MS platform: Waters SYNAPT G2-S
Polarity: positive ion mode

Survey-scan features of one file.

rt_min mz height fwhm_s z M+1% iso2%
0.40 335.1659 2.0e3 6 - - -
0.40 272.2940 2.0e3 5 - - -
0.40 310.3097 1.9e3 8 - - -
0.40 721.5053 1.7e3 7 - - -
0.40 381.2968 1.7e3 7 - - -
0.40 679.5088 1.6e3 5 - - -
0.40 473.3168 1.6e3 6 - - -
0.40 309.1509 1.5e3 6 - - -
0.40 378.2284 1.5e3 4 - - -
0.40 263.2366 1.4e3 11 - - -
0.40 362.2402 1.4e3 5 - - -
0.40 78.0339 1.4e3 5 - - -
0.40 360.1872 1.3e3 4 - - -
0.40 326.3051 1.3e3 9 - - -
0.40 247.2423 1.2e3 9 - - -
0.40 95.0856 1.1e3 9 - - -
0.40 109.1016 9.0e2 8 - - -
0.41 338.3412 3.4e4 9 1 25 5
0.41 401.1436 1.2e4 9 1 24 22
0.41 822.4799 9.9e3 12 1 57 22
0.41 615.3371 9.0e3 10 1 38 26
0.41 323.2253 8.4e3 9 1 26 -
0.41 569.3632 6.2e3 17 1 45 20
0.41 531.4069 5.8e3 13 1 35 -
0.41 321.3148 4.0e3 9 - - -
0.41 503.1482 3.1e3 15 1 39 -
0.41 400.1465 2.1e3 13 - - -
0.41 411.2408 2.0e3 5 - - -
0.41 588.4085 1.6e3 5 - - -
0.41 391.2148 1.6e3 10 - - -
0.41 516.2425 1.5e3 6 - - -
0.41 399.1490 1.3e3 8 - - -
0.41 613.3394 1.2e3 12 - - -
0.41 267.2678 1.1e3 6 - - -
0.43 663.4522 3.3e4 10 1 46 13
0.43 701.4077 1.0e4 13 1 50 19
0.43 607.3899 6.7e3 10 - - -
0.43 219.1742 5.6e3 12 - - -
0.43 519.1429 2.2e3 20 - - -
0.43 542.3719 2.1e3 10 2 78 -
0.43 475.1537 1.8e3 22 - - -
0.43 614.3405 1.5e3 11 - - -
0.43 279.2310 1.4e3 9 - - -
0.43 579.3819 1.3e3 19 - - -
0.43 623.3306 1.2e3 8 - - -
0.43 577.3862 1.1e3 12 - - -
0.43 371.7167 1.1e3 6 - - -
0.43 329.1218 1.1e3 12 - - -
0.43 551.3506 9.8e2 21 - - -
0.43 372.2195 9.5e2 6 - - -
0.43 658.4726 9.4e2 19 - - -
0.45 685.4337 7.2e3 10 1 49 17
0.45 608.3891 4.5e3 17 - - -
0.45 551.3279 2.3e3 9 1 52 -
0.45 577.3337 2.2e3 12 1 42 59
0.45 632.3379 1.4e3 13 - - -
0.45 509.3625 1.4e3 7 - - -
0.45 495.2648 1.3e3 9 - - -
0.45 708.5103 1.1e3 8 - - -
0.45 85.1014 7.1e2 12 - - -
0.47 537.3939 5.1e5 15 1 32 10
0.47 329.2141 3.6e4 14 1 21 4
0.47 556.4384 4.3e3 14 1 39 -
0.47 560.4694 3.7e3 15 1 44 -
0.47 216.9839 2.0e3 11 - - -
0.47 397.3825 1.8e3 10 - - -
0.47 599.4793 1.3e3 12 - - -
0.47 583.3854 9.0e2 15 - - -
0.47 193.0900 7.9e2 14 - - -
0.48 553.3679 2.4e5 19 1 33 17
0.48 515.4120 2.0e5 14 1 32 11
0.48 385.1715 1.3e4 17 1 23 12
0.48 143.0162 8.0e3 14 - - -
0.48 599.3636 6.9e3 13 1 38 -
0.48 347.2246 4.9e3 18 1 23 -
0.48 534.3850 3.0e3 11 2 61 -
0.48 535.3796 2.3e3 15 1 37 -
0.48 161.0273 1.4e3 14 - - -
0.48 521.4206 1.0e3 13 - - -
0.48 513.3963 9.8e2 16 - - -
0.48 277.1803 7.5e2 7 - - -
0.48 514.4029 7.1e2 13 - - -
0.52 558.4521 2.4e3 16 - - -
0.52 538.4893 1.2e3 7 - - -
0.52 551.4092 1.1e3 15 - - -
0.52 546.4551 1.1e3 9 - - -
0.52 575.5018 8.0e2 10 - - -
0.52 406.1721 7.6e2 5 - - -
0.52 633.3424 7.0e2 7 - - -
0.54 556.3696 1.1e4 18 1 24 -
0.54 647.4573 1.0e4 19 1 46 14
0.54 537.4254 7.6e3 11 - - -
0.54 331.2095 2.3e3 14 - - -
0.54 209.1896 8.0e2 8 - - -
0.54 667.3516 7.5e2 10 - - -
0.54 359.2401 6.9e2 23 - - -
0.55 554.4223 2.3e3 16 1 35 -
0.55 328.2038 1.0e3 14 - - -
0.55 793.4472 8.0e2 11 - - -
0.55 171.9935 6.9e2 15 - - -
